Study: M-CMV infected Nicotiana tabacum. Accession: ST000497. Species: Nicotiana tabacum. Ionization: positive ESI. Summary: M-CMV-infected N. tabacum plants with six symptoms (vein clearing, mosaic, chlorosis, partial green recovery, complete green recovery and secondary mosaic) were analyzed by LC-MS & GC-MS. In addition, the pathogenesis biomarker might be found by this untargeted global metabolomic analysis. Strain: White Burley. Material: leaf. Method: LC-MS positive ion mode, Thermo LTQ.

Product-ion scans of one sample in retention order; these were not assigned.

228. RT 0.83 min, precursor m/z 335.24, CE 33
122.91 [100.0]

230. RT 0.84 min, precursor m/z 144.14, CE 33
83.88 [100.0]; 84.93 [3.8]; 124.92 [4.8]; 126.04 [2.2]; 126.98 [3.1]; 144.00 [38.6]

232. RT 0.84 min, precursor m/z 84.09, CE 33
83.85 [100.0]

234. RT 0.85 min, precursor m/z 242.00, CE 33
79.90 [4.3]; 188.94 [14.3]; 206.48 [6.1]; 207.14 [7.3]; 223.94 [100.0]; 225.00 [18.4]

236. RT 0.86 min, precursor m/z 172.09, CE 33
83.92 [100.0]; 84.94 [2.1]; 126.04 [5.7]; 127.96 [5.2]; 153.00 [3.7]

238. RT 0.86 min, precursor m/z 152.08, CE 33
106.97 [2.3]; 122.96 [26.1]; 123.95 [6.9]; 133.07 [2.7]; 134.43 [19.9]; 135.05 [100.0]; 152.09 [4.0]

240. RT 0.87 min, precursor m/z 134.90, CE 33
88.77 [100.0]; 106.71 [38.3]; 115.92 [11.0]; 116.87 [14.4]; 135.09 [15.3]

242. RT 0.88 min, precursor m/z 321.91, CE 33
278.04 [100.0]

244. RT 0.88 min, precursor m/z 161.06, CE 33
129.84 [100.0]; 130.98 [5.7]; 131.95 [3.3]; 132.89 [2.6]; 144.00 [2.3]; 161.04 [31.8]

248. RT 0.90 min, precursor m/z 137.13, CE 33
136.04 [100.0]; 136.98 [10.7]

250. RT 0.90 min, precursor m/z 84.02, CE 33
83.93 [100.0]

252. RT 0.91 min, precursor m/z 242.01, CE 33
189.04 [11.4]; 206.28 [3.5]; 206.91 [13.3]; 224.09 [100.0]; 224.95 [16.6]

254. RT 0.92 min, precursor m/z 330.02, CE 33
162.96 [3.3]; 197.94 [2.3]; 217.04 [2.3]; 241.19 [3.0]; 258.97 [27.0]; 277.04 [7.1]; 294.91 [100.0]; 312.30 [3.8]; 313.04 [7.1]

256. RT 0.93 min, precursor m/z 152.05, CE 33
108.84 [2.2]; 109.87 [3.5]; 122.96 [3.1]; 124.03 [0.8]; 133.07 [1.1]; 134.12 [1.4]; 134.93 [29.3]; 136.04 [2.0]; 151.93 [100.0]

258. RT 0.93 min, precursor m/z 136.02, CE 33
88.84 [6.4]; 89.95 [0.6]; 106.86 [2.4]; 116.84 [0.7]; 117.73 [1.3]; 119.00 [0.7]; 135.89 [100.0]

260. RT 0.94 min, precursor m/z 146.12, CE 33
59.98 [6.5]; 85.83 [11.0]; 86.83 [42.0]; 87.90 [1.1]; 103.98 [35.9]; 110.99 [1.1]; 126.85 [3.0]; 127.94 [52.3]; 128.89 [30.4]; 146.01 [100.0]

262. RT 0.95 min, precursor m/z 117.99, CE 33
71.91 [100.0]; 117.89 [29.3]

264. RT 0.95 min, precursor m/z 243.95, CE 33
111.83 [100.0]

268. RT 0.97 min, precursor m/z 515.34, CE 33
258.27 [7.0]; 284.14 [11.9]; 297.20 [6.9]; 341.24 [100.0]; 342.31 [17.9]; 432.28 [22.7]; 433.36 [5.1]; 458.39 [29.5]; 459.39 [6.7]; 469.34 [20.5]; 470.41 [5.8]; 472.27 [8.9]; 497.43 [20.7]; 498.57 [5.0]

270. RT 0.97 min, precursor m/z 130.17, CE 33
66.96 [0.5]; 83.94 [1.0]; 85.04 [13.6]; 102.02 [0.5]; 110.94 [2.2]; 111.84 [13.9]; 112.99 [0.8]; 130.00 [100.0]

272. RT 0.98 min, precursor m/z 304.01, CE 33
199.12 [17.1]; 285.45 [5.6]; 286.78 [100.0]

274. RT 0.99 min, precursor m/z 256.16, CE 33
123.90 [100.0]

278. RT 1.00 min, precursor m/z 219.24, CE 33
89.92 [53.1]; 97.90 [45.4]; 129.99 [9.8]; 155.96 [5.7]; 158.15 [4.3]; 169.17 [8.2]; 170.11 [40.2]; 173.11 [8.2]; 174.15 [3.9]; 186.27 [7.0]; 187.11 [24.5]; 200.94 [53.4]; 201.96 [100.0]; 203.09 [7.9]

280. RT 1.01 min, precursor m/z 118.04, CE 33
71.86 [91.8]; 75.94 [3.4]; 98.93 [2.5]; 99.97 [6.4]; 100.90 [3.9]; 118.00 [100.0]

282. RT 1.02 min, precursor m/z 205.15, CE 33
84.94 [10.7]; 133.09 [3.7]; 144.93 [17.6]; 149.09 [12.7]; 158.97 [2.3]; 169.05 [8.0]; 169.97 [28.7]; 186.13 [47.6]; 187.14 [100.0]; 188.04 [6.8]

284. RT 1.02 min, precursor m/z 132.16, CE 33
68.93 [4.2]; 86.83 [4.9]; 113.03 [0.8]; 114.02 [3.5]; 131.98 [100.0]

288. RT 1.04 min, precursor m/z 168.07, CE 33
149.97 [100.0]

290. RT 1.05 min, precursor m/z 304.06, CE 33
199.15 [18.8]; 284.91 [2.6]; 286.02 [12.0]; 286.88 [100.0]

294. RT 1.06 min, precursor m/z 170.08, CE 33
123.90 [100.0]; 152.91 [29.6]

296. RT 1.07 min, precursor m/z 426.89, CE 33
129.95 [17.1]; 131.90 [11.2]; 149.09 [100.0]

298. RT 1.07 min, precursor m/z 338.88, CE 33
123.92 [7.6]; 153.07 [5.4]; 170.02 [100.0]

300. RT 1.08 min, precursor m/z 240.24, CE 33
197.14 [100.0]; 198.15 [16.2]; 211.13 [34.9]; 212.15 [5.7]; 223.21 [4.4]

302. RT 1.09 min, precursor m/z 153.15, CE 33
107.00 [35.3]; 124.24 [3.2]; 124.91 [43.0]; 126.01 [2.2]; 132.92 [2.7]; 135.10 [5.7]; 135.94 [100.0]; 153.06 [4.2]

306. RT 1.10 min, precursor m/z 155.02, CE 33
106.94 [8.1]; 107.88 [29.5]; 108.94 [24.9]; 136.17 [10.3]; 137.00 [100.0]; 138.00 [73.6]

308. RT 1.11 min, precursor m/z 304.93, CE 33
106.93 [2.0]; 136.10 [6.8]; 152.98 [100.0]

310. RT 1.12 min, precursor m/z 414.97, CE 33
245.08 [2.5]; 263.08 [100.0]

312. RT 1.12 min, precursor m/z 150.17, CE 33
103.88 [32.0]; 132.11 [9.4]; 132.83 [100.0]

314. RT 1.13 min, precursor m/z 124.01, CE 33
107.07 [6.0]; 123.93 [100.0]

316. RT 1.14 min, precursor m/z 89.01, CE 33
60.87 [18.9]; 70.91 [0.6]; 88.83 [100.0]

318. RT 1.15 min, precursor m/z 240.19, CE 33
133.12 [2.6]; 197.06 [100.0]; 198.00 [12.7]; 211.03 [12.2]; 223.14 [3.5]

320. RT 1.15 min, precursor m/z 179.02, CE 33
121.87 [8.2]; 130.07 [6.1]; 136.01 [2.0]; 148.00 [100.0]; 149.11 [5.6]; 150.07 [3.7]; 162.18 [5.9]

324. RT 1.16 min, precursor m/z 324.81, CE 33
106.13 [8.1]; 163.18 [100.0]; 163.97 [9.7]; 212.91 [8.5]; 242.33 [8.4]; 262.21 [7.7]; 278.61 [10.1]; 279.99 [6.2]; 288.87 [12.9]; 290.39 [8.7]; 291.95 [16.6]; 295.95 [8.2]; 306.13 [79.8]; 307.30 [40.5]

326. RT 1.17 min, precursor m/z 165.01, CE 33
83.99 [5.5]; 85.05 [5.9]; 105.93 [19.6]; 106.96 [42.1]; 120.11 [2.8]; 121.05 [9.8]; 131.03 [12.2]; 132.11 [18.4]; 133.03 [100.0]; 134.07 [4.1]

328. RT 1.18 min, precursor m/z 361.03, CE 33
162.62 [35.3]; 163.23 [100.0]; 199.10 [11.5]; 213.23 [10.1]; 218.85 [9.8]; 222.18 [10.2]; 282.28 [9.8]; 313.75 [11.7]; 315.07 [20.9]; 324.35 [39.2]; 325.07 [62.1]; 342.21 [46.9]; 343.26 [83.5]; 344.08 [19.5]

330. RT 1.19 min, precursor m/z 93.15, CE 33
57.00 [1.8]; 74.97 [9.3]; 82.98 [10.4]; 92.90 [100.0]

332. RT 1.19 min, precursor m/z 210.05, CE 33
174.99 [5.3]; 192.94 [100.0]

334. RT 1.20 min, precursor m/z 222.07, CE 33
112.92 [9.7]; 169.05 [10.2]; 186.79 [100.0]; 204.22 [11.2]; 204.95 [13.0]

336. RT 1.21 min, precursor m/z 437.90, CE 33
394.12 [100.0]

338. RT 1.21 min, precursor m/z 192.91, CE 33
147.02 [6.0]; 174.81 [100.0]

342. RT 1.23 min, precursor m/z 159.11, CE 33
117.88 [3.2]; 132.04 [2.0]; 140.06 [0.6]; 141.02 [0.5]; 144.05 [0.7]; 159.07 [100.0]

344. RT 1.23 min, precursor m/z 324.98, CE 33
131.95 [4.4]; 163.12 [72.9]; 210.27 [6.9]; 278.31 [5.5]; 279.20 [6.1]; 288.49 [4.1]; 289.17 [6.2]; 291.89 [100.0]; 292.99 [17.8]; 306.09 [34.9]; 307.14 [28.6]; 308.44 [4.8]; 309.54 [6.6]; 315.14 [5.4]

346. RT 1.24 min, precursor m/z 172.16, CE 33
83.95 [100.0]; 84.99 [3.2]; 89.01 [2.0]; 126.01 [3.0]; 127.06 [2.2]; 152.96 [7.5]

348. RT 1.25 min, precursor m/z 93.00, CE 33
74.82 [19.1]; 83.02 [2.6]; 92.96 [100.0]

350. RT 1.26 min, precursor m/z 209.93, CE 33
174.99 [5.3]; 192.91 [100.0]

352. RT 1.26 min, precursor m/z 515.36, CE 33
341.28 [12.0]; 342.39 [2.2]; 432.36 [9.9]; 433.38 [2.0]; 458.27 [11.8]; 459.33 [2.7]; 469.39 [100.0]; 470.34 [27.0]; 472.34 [3.1]; 484.46 [2.1]; 497.36 [6.2]

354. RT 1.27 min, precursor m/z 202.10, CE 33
61.89 [7.2]; 101.86 [100.0]; 146.03 [9.5]

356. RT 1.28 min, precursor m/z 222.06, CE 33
112.89 [8.9]; 168.91 [11.1]; 186.84 [100.0]; 203.07 [2.1]; 204.06 [9.9]; 204.85 [14.4]

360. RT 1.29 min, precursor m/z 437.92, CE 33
394.14 [100.0]

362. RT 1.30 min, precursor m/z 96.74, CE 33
68.97 [1.0]; 96.96 [100.0]

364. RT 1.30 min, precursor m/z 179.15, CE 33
120.04 [4.2]; 129.98 [7.0]; 131.95 [100.0]; 132.97 [9.9]; 148.02 [7.9]; 161.10 [5.8]; 162.04 [4.5]

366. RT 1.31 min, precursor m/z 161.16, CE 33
105.99 [3.6]; 106.98 [25.8]; 132.11 [4.1]; 143.98 [100.0]; 145.02 [7.3]

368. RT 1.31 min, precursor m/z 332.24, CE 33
152.12 [7.0]; 170.07 [8.9]; 314.11 [100.0]; 315.18 [12.3]

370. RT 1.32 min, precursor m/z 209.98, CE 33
174.93 [6.5]; 192.89 [100.0]

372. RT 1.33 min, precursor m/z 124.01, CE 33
106.94 [100.0]; 123.91 [8.6]

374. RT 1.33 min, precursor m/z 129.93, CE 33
83.91 [100.0]; 101.89 [2.2]; 110.83 [2.5]; 129.95 [68.8]

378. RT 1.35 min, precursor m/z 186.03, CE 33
140.05 [23.0]; 167.94 [5.3]; 168.90 [100.0]

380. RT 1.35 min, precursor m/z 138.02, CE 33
120.91 [100.0]

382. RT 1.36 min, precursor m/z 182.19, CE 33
134.11 [3.0]; 135.35 [2.3]; 135.97 [20.6]; 165.02 [100.0]; 166.11 [2.2]

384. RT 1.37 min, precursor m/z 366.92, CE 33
136.08 [3.3]; 140.14 [3.7]; 165.10 [10.0]; 169.00 [9.8]; 182.05 [84.1]; 185.02 [2.4]; 186.02 [100.0]; 321.29 [2.7]

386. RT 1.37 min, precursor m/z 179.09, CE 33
119.97 [4.3]; 129.92 [6.9]; 131.97 [100.0]; 132.90 [7.6]; 147.96 [6.9]; 161.02 [6.2]; 162.03 [5.2]

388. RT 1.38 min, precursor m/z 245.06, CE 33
112.89 [100.0]

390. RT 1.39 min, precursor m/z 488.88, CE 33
245.15 [100.0]; 470.24 [3.5]

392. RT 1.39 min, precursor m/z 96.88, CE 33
95.87 [32.5]; 96.91 [100.0]

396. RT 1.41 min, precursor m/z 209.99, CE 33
174.98 [5.8]; 177.86 [3.3]; 192.81 [100.0]

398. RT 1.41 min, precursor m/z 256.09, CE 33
239.05 [100.0]

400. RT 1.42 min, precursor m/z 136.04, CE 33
88.92 [5.8]; 107.09 [2.3]; 118.81 [100.0]; 135.96 [25.7]

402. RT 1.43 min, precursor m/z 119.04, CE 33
71.94 [19.1]; 100.90 [100.0]; 119.03 [15.6]

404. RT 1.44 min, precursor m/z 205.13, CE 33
149.05 [11.3]; 169.01 [6.0]; 170.03 [28.1]; 174.00 [2.4]; 186.05 [42.1]; 187.05 [100.0]; 188.02 [66.7]

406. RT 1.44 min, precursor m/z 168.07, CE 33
120.84 [13.7]; 121.97 [23.5]; 122.99 [4.2]; 124.98 [2.2]; 125.96 [50.2]; 126.98 [2.9]; 134.84 [14.4]; 139.00 [6.2]; 139.96 [7.0]; 149.04 [16.5]; 150.14 [30.8]; 151.08 [100.0]; 151.99 [5.3]; 167.90 [8.1]

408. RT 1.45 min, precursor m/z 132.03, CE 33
85.90 [100.0]; 132.04 [10.4]

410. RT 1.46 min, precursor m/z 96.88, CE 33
54.91 [0.5]; 67.88 [0.6]; 96.91 [100.0]

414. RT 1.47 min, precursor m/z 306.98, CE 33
129.94 [3.6]; 132.01 [2.6]; 175.95 [100.0]

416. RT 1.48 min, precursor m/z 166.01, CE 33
132.90 [8.4]; 133.94 [4.0]; 146.93 [2.1]; 148.85 [100.0]

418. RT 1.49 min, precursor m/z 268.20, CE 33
135.97 [100.0]; 137.02 [4.2]

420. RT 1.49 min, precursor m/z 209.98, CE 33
175.06 [15.2]; 177.95 [8.0]; 191.31 [2.1]; 192.86 [100.0]

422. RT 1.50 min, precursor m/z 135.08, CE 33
88.95 [100.0]; 134.92 [6.2]

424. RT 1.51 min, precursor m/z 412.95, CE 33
135.05 [3.6]; 149.10 [16.3]; 204.98 [8.0]; 279.15 [100.0]

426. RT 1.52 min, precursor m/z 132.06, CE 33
85.86 [100.0]; 132.02 [4.5]

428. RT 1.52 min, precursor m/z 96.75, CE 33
96.01 [19.4]; 97.03 [100.0]

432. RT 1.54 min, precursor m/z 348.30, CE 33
118.93 [4.0]; 135.96 [100.0]; 136.96 [6.2]; 152.04 [3.1]; 153.03 [2.0]; 268.08 [5.3]; 330.23 [27.1]; 331.19 [4.1]

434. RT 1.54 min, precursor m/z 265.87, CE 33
131.90 [18.1]; 134.91 [36.5]; 174.89 [6.8]; 176.07 [69.9]; 188.17 [6.9]; 189.94 [50.3]; 208.85 [6.6]; 220.05 [16.1]; 233.98 [100.0]; 247.26 [22.7]; 248.16 [25.9]; 249.14 [14.8]; 251.17 [17.2]; 252.09 [20.6]
